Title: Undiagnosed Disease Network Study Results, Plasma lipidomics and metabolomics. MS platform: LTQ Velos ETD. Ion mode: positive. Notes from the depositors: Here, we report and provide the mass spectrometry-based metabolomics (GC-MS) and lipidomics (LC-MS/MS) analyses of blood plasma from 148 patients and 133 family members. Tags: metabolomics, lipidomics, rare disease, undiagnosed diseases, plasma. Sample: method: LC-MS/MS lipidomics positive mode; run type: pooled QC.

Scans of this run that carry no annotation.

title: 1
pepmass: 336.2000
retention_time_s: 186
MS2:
99.106:0.140
101.086:0.194
109.078:0.070
121.083:0.073
131.157:0.147
137.103:0.083
141.100:0.078
169.180:0.068
189.186:0.062
245.271:0.075
248.268:0.092
260.195:0.072
262.250:0.052
269.253:0.072
272.721:0.062
276.194:0.125
277.204:0.976
278.297:0.061
285.204:0.062
290.270:0.109
291.231:0.058
292.190:0.081
294.236:0.066
300.284:0.076
301.228:0.109
304.280:0.071
318.234:1.000
319.179:0.666

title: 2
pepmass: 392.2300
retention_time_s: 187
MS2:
97.047:0.200
99.091:0.263
101.109:0.089
111.062:0.113
113.040:0.318
115.063:0.169
123.101:0.169
125.033:0.099
127.120:0.105
139.074:0.070
141.125:0.071
148.934:0.084
157.047:0.329
169.131:0.108
171.080:0.094
202.873:0.092
204.110:0.114
262.142:0.072
280.213:0.070
329.279:0.115
332.334:0.098
337.088:0.243
341.276:0.115
356.279:0.135
357.187:0.361
373.426:0.084
374.288:0.650
375.161:1.000

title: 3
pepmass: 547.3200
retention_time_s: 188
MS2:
195.183:0.038
197.114:0.053
211.102:0.050
237.130:0.044
255.187:0.040
269.209:0.040
285.173:0.047
341.296:0.054
343.283:0.043
357.187:0.127
373.178:0.037
415.297:0.038
417.251:0.301
418.231:0.051
443.302:0.040
449.195:0.049
459.309:0.109
471.399:0.046
487.291:0.121
489.234:0.096
501.420:0.046
503.293:0.077
511.218:0.053
512.379:0.130
515.426:0.072
528.653:0.208
529.400:1.000
530.329:0.837

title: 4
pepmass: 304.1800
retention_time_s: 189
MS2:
99.043:0.089
109.136:0.039
111.108:0.032
113.155:0.065
123.098:0.033
127.128:0.033
141.160:0.032
159.182:0.030
169.101:0.093
211.207:0.031
215.230:0.065
227.106:0.072
229.141:0.041
241.221:0.047
244.139:0.032
259.228:0.039
268.130:0.038
269.127:0.188
286.251:0.273
287.140:1.000

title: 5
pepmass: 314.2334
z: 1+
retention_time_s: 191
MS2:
85.029:0.220
135.096:0.036
153.121:0.091
255.155:1.000
255.841:0.031
296.172:0.073
297.151:0.167
314.231:0.536

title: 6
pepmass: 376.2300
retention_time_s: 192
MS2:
97.052:0.135
99.003:0.345
101.039:0.056
109.072:0.074
111.018:0.064
113.044:0.090
115.141:0.081
123.162:0.086
125.071:0.054
127.010:0.038
141.124:0.059
153.140:0.034
155.058:0.039
157.017:0.491
169.125:0.113
171.132:0.049
209.155:0.053
215.028:0.053
246.102:0.075
298.990:0.103
313.164:0.079
316.292:0.044
331.321:0.082
341.166:0.433
357.253:0.052
358.379:0.285
359.160:1.000
376.232:0.122

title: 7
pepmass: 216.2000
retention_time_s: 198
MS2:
87.038:0.266
100.125:1.000
104.098:0.122
151.965:0.031
156.097:0.060
170.147:0.055
175.144:0.100
198.169:0.778
199.143:0.619

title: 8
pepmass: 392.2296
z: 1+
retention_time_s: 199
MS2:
97.062:0.174
98.979:0.271
101.083:0.094
113.091:0.239
115.138:0.111
125.008:0.072
127.155:0.102
131.065:0.067
141.153:0.106
149.028:0.106
153.165:0.086
157.094:0.217
169.127:0.057
171.068:0.088
262.201:0.057
280.187:0.071
304.174:0.055
315.185:0.069
329.259:0.090
332.232:0.067
333.226:0.057
334.179:0.060
341.249:0.116
348.361:0.057
357.240:0.319
373.363:0.109
374.305:0.517
375.258:1.000

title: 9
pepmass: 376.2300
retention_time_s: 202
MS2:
97.055:0.107
99.022:0.323
101.122:0.036
109.151:0.036
111.114:0.069
113.105:0.098
115.083:0.069
123.144:0.080
127.059:0.032
137.150:0.042
141.041:0.055
157.018:0.501
169.153:0.081
171.155:0.030
185.116:0.037
209.153:0.140
215.148:0.039
246.205:0.035
271.216:0.036
299.211:0.092
301.186:0.035
313.130:0.092
316.241:0.045
317.181:0.037
320.176:0.036
331.254:0.105
341.208:0.414
359.182:1.000

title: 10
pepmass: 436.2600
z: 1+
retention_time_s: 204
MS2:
95.076:0.101
97.073:0.270
99.025:0.523
101.044:0.190
111.077:0.153
113.026:0.431
115.058:0.203
123.115:0.321
137.087:0.130
141.018:0.157
155.192:0.095
157.032:0.384
306.235:0.150
321.183:0.169
347.329:0.111
373.253:0.141
375.055:0.111
376.181:0.249
377.266:0.147
378.239:0.105
385.266:0.099
391.226:0.147
399.370:0.099
400.258:0.137
401.199:0.497
417.341:0.296
418.332:1.000
419.235:0.805

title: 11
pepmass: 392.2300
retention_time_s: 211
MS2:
99.089:0.295
109.071:0.074
111.071:0.076
113.132:0.264
115.097:0.125
123.155:0.117
127.118:0.088
139.022:0.073
141.079:0.074
149.063:0.068
153.132:0.067
157.071:0.238
167.068:0.062
169.141:0.077
171.188:0.073
261.106:0.062
315.267:0.096
317.139:0.059
329.308:0.218
332.242:0.087
333.266:0.079
334.140:0.066
341.340:0.072
347.249:0.071
356.159:0.106
357.247:0.390
374.397:0.638
375.198:1.000

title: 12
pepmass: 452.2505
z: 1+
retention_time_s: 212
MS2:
97.065:0.106
99.044:0.122
101.981:0.041
111.080:0.053
111.999:0.038
141.091:0.044
165.032:0.148
175.017:0.040
191.200:0.039
246.145:0.039
326.789:0.040
331.132:0.281
332.135:1.000
339.039:0.084
340.042:0.086
370.190:0.114
377.091:0.119
378.096:0.458
388.198:0.722
395.102:0.240
396.107:0.933
434.159:0.700

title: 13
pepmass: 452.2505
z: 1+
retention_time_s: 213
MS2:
97.098:0.094
99.068:0.199
101.119:0.066
113.084:0.282
115.070:0.078
123.032:0.118
139.109:0.065
141.158:0.072
157.061:0.111
293.311:0.048
322.284:0.067
331.135:0.062
363.354:0.049
387.209:0.323
388.210:0.759
389.394:0.050
392.187:0.098
393.269:0.067
394.288:0.048
395.098:0.627
396.122:1.000
407.250:0.049
416.376:0.062
417.294:0.073
418.291:0.126
433.199:0.495
434.199:0.882
435.338:0.237

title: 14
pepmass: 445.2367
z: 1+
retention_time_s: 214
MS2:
197.173:0.071
255.151:0.118
271.246:0.157
313.166:0.107
315.207:0.097
325.221:0.109
329.140:0.065
341.195:0.079
346.971:0.093
357.066:0.163
367.306:0.081
369.393:0.066
371.182:0.096
381.311:0.159
382.304:0.087
385.255:0.234
387.228:0.136
399.251:0.246
400.307:0.208
401.244:0.077
409.176:0.208
410.261:0.187
413.273:0.066
426.251:0.117
427.232:1.000
428.177:0.541
429.066:0.383
436.768:0.161

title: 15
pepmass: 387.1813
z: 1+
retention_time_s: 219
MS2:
97.065:0.052
105.099:1.000
119.013:0.063
127.007:0.168
145.006:0.045
233.118:0.048
245.076:0.045
263.081:0.138
265.091:0.080
281.090:0.421
331.124:0.066
341.273:0.031
369.217:0.118
370.317:0.046

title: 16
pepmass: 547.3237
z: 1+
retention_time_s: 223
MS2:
305.147:0.056
343.317:0.052
345.124:0.057
347.193:0.052
357.019:0.052
361.172:0.050
397.277:0.048
416.370:0.053
417.228:0.331
418.189:0.111
447.160:0.057
459.372:0.107
470.274:0.068
471.400:0.057
473.401:0.056
482.010:0.050
484.338:0.067
487.146:0.207
489.290:0.144
502.556:0.048
503.353:0.106
511.399:0.073
512.343:0.169
515.314:0.079
528.656:0.203
529.382:1.000
530.307:0.880
538.472:0.060

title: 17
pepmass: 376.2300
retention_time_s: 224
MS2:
95.009:0.033
97.092:0.114
98.995:0.361
101.107:0.038
109.101:0.034
111.037:0.064
113.020:0.077
115.056:0.070
123.111:0.060
137.023:0.036
141.133:0.055
155.051:0.032
157.043:0.554
168.995:0.070
171.173:0.033
227.212:0.039
246.231:0.051
299.022:0.098
301.170:0.050
313.126:0.089
316.292:0.048
319.087:0.066
320.117:0.141
325.156:0.032
331.206:0.076
341.094:0.422
358.288:0.232
359.146:1.000

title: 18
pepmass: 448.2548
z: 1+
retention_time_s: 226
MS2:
99.119:0.146
101.078:0.060
109.081:0.132
111.072:0.124
113.150:0.127
115.059:0.164
123.076:0.177
125.137:0.067
139.103:0.062
141.093:0.114
157.073:0.158
169.114:0.239
187.223:0.081
204.166:0.071
229.042:0.066
243.071:0.065
301.208:0.058
318.241:0.364
355.695:0.084
371.279:0.168
381.304:0.104
385.254:0.132
397.274:0.070
403.249:0.178
412.415:0.072
413.263:0.328
430.403:0.294
431.265:1.000

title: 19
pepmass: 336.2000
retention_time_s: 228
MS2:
84.908:0.072
101.123:0.064
109.116:0.043
127.092:0.042
131.048:0.083
137.153:0.044
155.110:0.038
157.137:0.037
160.082:0.043
179.190:0.044
214.986:0.077
218.147:0.049
236.128:0.041
247.298:0.040
248.271:0.090
263.957:0.041
273.196:0.081
274.310:0.066
275.311:0.040
276.193:0.102
277.287:0.074
290.316:0.093
294.298:0.038
300.280:0.112
301.199:0.114
317.351:0.053
318.223:1.000
319.154:0.587

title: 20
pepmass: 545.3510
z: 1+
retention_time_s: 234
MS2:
283.115:0.051
285.349:0.051
313.143:0.049
341.233:0.038
355.230:0.059
385.172:0.039
415.254:0.128
437.030:0.065
441.288:0.046
447.079:0.078
457.292:0.060
465.970:0.083
469.430:0.044
471.238:0.044
478.103:0.036
480.885:0.104
485.260:0.127
487.240:0.118
499.375:0.043
500.426:0.038
501.337:0.037
509.232:0.071
510.293:0.154
513.401:0.038
527.244:0.580
528.250:0.457
536.774:1.000
537.448:0.098

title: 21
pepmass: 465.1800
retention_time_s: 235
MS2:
331.197:0.037
377.089:0.035
387.196:0.621
409.129:0.411
433.168:1.000
447.294:0.080

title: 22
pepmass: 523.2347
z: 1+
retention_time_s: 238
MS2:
265.097:0.062
279.129:0.064
281.192:0.070
309.161:0.088
321.083:0.070
323.155:0.062
335.194:0.073
337.166:0.073
349.215:0.054
351.184:0.098
353.237:0.062
363.307:0.058
365.151:0.054
393.253:0.145
409.235:0.108
435.260:0.138
444.498:0.068
458.725:0.055
463.100:0.318
465.189:0.484
477.325:0.068
487.314:0.086
491.357:0.060
504.510:0.313
505.353:0.468
506.344:0.087
514.003:0.251
514.797:1.000

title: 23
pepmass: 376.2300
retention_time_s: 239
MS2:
99.028:0.384
101.076:0.047
109.113:0.048
111.082:0.067
113.111:0.083
115.087:0.072
123.059:0.078
125.059:0.061
132.108:0.072
140.964:0.050
157.032:0.558
169.108:0.096
171.073:0.055
215.103:0.046
246.302:0.048
299.096:0.060
301.204:0.041
313.276:0.089
316.123:0.051
319.153:0.155
320.130:0.233
321.040:0.079
325.230:0.039
331.242:0.095
341.107:0.476
357.265:0.073
358.388:0.270
359.194:1.000

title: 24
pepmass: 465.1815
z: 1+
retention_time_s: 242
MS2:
331.139:0.040
387.200:0.605
409.113:0.524
433.162:1.000
447.302:0.034

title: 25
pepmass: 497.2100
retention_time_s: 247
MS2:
197.041:0.123
401.231:0.438
419.205:1.000
441.151:0.051
447.135:0.214
465.189:0.548
479.206:0.288

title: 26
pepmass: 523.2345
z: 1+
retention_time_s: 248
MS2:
236.963:0.040
269.156:0.044
277.245:0.058
279.063:0.060
281.063:0.036
305.258:0.040
323.222:0.036
337.214:0.037
339.117:0.048
377.243:0.037
393.294:0.129
409.488:0.073
419.291:0.064
425.316:0.043
433.324:0.046
435.321:0.050
447.471:0.077
463.323:0.167
465.289:1.000
466.161:0.045
477.487:0.057
479.321:0.039
491.555:0.050
504.810:0.301
505.571:0.255
506.424:0.097
514.663:0.054
517.493:0.039

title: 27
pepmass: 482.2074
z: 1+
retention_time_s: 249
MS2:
294.206:0.030
393.331:0.030
419.493:0.031
421.245:0.038
422.223:0.037
423.239:0.041
463.358:0.075
464.448:0.237
465.223:1.000
465.975:0.034

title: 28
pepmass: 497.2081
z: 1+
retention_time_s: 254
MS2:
197.085:0.134
401.269:0.425
419.253:1.000
440.195:0.061
441.220:0.064
447.202:0.214
465.241:0.570
479.238:0.297

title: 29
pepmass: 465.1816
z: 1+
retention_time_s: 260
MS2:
331.209:0.037
387.246:0.635
409.139:0.490
433.146:1.000

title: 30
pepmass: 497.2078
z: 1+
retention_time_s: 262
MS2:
197.071:0.131
401.233:0.442
419.186:1.000
440.150:0.070
441.146:0.066
447.171:0.222
465.166:0.563
479.200:0.285

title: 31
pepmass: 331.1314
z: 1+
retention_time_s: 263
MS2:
83.062:0.105
101.053:0.043
175.023:0.712
181.048:0.076
227.043:0.090
231.052:0.399
275.075:1.000
313.184:0.067

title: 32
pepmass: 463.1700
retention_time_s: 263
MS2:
275.009:0.131
351.041:0.200
407.103:1.000
463.166:0.300

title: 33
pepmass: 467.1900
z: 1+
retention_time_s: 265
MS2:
117.010:0.050
181.026:0.042
246.095:0.032
247.099:0.031
331.132:0.190
332.136:0.333
333.138:0.866
370.187:0.043
371.190:0.163
377.095:0.040
378.096:0.128
379.099:0.362
387.193:0.043
388.196:0.086
389.201:0.587
410.123:0.075
411.125:0.196
433.155:0.068
434.158:0.103
435.162:1.000
449.179:0.068
467.187:0.343

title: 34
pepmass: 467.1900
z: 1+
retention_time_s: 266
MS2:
332.160:0.033
387.224:0.098
388.219:0.608
389.189:0.427
409.121:0.078
410.148:0.321
411.132:0.190
433.186:0.094
434.174:1.000
435.145:0.703

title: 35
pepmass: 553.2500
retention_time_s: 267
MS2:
295.194:0.035
309.127:0.069
365.194:0.030
423.299:0.092
465.190:0.353
466.198:0.277
466.864:0.038
493.320:0.067
495.212:1.000
517.273:0.030
535.364:0.127
544.069:0.299
545.082:0.032

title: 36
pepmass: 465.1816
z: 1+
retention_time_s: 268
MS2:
331.172:0.039
387.204:0.645
409.090:0.297
433.165:1.000
433.841:0.031

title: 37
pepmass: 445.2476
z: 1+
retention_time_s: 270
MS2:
157.073:0.123
165.180:0.131
179.182:0.127
221.126:0.088
239.210:0.090
288.233:0.108
299.116:0.095
301.108:0.112
315.230:0.181
331.409:0.122
341.271:0.107
347.361:0.151
355.369:0.101
367.399:0.250
368.208:0.097
371.206:0.120
373.133:0.087
381.364:0.100
385.197:0.385
389.197:0.157
401.404:0.348
403.382:0.088
409.396:0.237
410.268:0.126
427.377:1.000
428.393:0.735
429.172:0.380
436.816:0.384

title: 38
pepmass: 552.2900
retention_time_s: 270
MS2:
465.215:1.000
466.008:0.075
517.189:0.052
534.398:0.072
535.313:0.046
543.979:0.143

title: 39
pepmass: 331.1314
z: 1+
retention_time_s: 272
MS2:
83.096:0.114
101.050:0.036
175.030:0.644
181.100:0.076
227.076:0.076
231.066:0.414
275.076:1.000
313.197:0.047

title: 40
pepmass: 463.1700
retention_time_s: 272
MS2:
275.009:0.123
351.041:0.200
407.103:1.000
463.165:0.290

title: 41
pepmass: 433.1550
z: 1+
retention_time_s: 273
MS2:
146.998:0.033
321.036:0.256
347.073:0.057
377.066:1.000
377.682:0.031
387.205:0.230
388.196:0.139
415.296:0.032

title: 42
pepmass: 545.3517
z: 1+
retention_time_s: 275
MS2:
211.170:0.063
281.181:0.053
339.097:0.105
355.213:0.053
357.175:0.061
372.738:0.063
382.933:0.077
415.275:0.201
425.269:0.056
431.214:0.060
445.342:0.063
447.259:0.094
451.459:0.067
457.222:0.101
471.358:0.060
478.337:0.166
485.361:0.206
487.480:0.119
492.401:0.052
499.111:0.076
501.287:0.087
502.700:0.063
509.726:0.081
510.555:0.182
513.427:0.090
526.422:0.105
527.393:1.000
528.422:0.781

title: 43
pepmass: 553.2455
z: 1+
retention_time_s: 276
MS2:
423.206:0.035
439.299:0.049
465.308:0.097
492.659:0.057
493.338:0.044
494.569:0.078
495.236:1.000
496.235:0.618
535.360:0.055
536.453:0.057

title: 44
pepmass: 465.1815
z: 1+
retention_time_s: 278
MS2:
331.169:0.038
387.220:0.631
409.151:0.385
433.191:1.000

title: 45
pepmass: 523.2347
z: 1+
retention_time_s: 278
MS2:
251.198:0.045
264.819:0.041
279.304:0.068
281.320:0.057
291.331:0.059
293.219:0.072
295.323:0.063
307.208:0.054
316.971:0.047
349.217:0.056
351.191:0.039
365.032:0.066
381.712:0.052
391.272:0.056
393.203:0.071
409.215:0.091
423.481:0.051
435.295:0.034
444.879:0.033
449.260:0.053
463.279:0.198
465.288:1.000
466.360:0.045
477.391:0.033
479.264:0.033
487.253:0.044
504.757:0.125
505.511:0.209

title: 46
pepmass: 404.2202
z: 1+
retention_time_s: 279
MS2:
97.049:0.058
99.091:0.052
111.098:0.033
113.052:0.033
123.128:0.059
157.162:0.058
171.137:0.050
241.202:0.048
299.242:0.042
311.794:0.093
327.237:0.053
330.220:0.061
341.179:0.096
359.193:0.067
369.162:0.204
385.350:0.055
386.293:0.148
387.224:1.000

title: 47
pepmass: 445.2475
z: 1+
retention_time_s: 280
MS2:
97.136:0.052
123.028:0.067
152.154:0.068
184.033:0.069
219.217:0.077
222.220:0.084
239.988:0.046
256.209:0.069
260.029:0.255
295.264:0.064
314.176:0.094
315.316:0.244
327.345:0.102
329.229:0.057
340.114:0.068
351.248:0.149
372.265:0.136
374.275:0.129
382.050:0.202
383.353:0.105
387.180:0.087
388.681:0.055
400.296:0.173
403.241:0.068
417.352:0.127
427.398:1.000
428.374:0.439
429.170:0.361

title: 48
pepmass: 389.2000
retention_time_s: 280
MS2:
175.015:0.032
233.082:0.034
277.074:0.032
332.135:0.316
333.137:1.000
389.200:0.313

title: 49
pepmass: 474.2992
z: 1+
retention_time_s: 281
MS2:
111.120:0.044
123.154:0.058
127.152:0.043
139.100:0.044
157.121:0.047
169.046:0.086
195.205:0.053
211.147:0.042
225.225:0.042
255.186:0.058
267.328:0.040
269.073:0.050
343.204:0.044
344.240:0.075
387.189:0.677
397.213:0.088
399.279:0.064
411.358:0.050
414.232:0.043
423.219:0.063
428.379:0.060
429.385:0.053
437.390:0.053
438.429:0.082
439.275:0.350
455.366:0.149
456.396:0.252
457.266:1.000

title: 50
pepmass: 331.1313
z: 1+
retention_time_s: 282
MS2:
83.100:0.098
101.016:0.043
175.035:0.617
181.032:0.064
227.140:0.095
231.077:0.378
275.102:1.000

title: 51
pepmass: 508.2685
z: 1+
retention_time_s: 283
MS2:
122.041:1.000
378.233:0.031
447.276:0.043
473.356:0.057
489.339:0.078
490.397:0.113
491.340:0.133
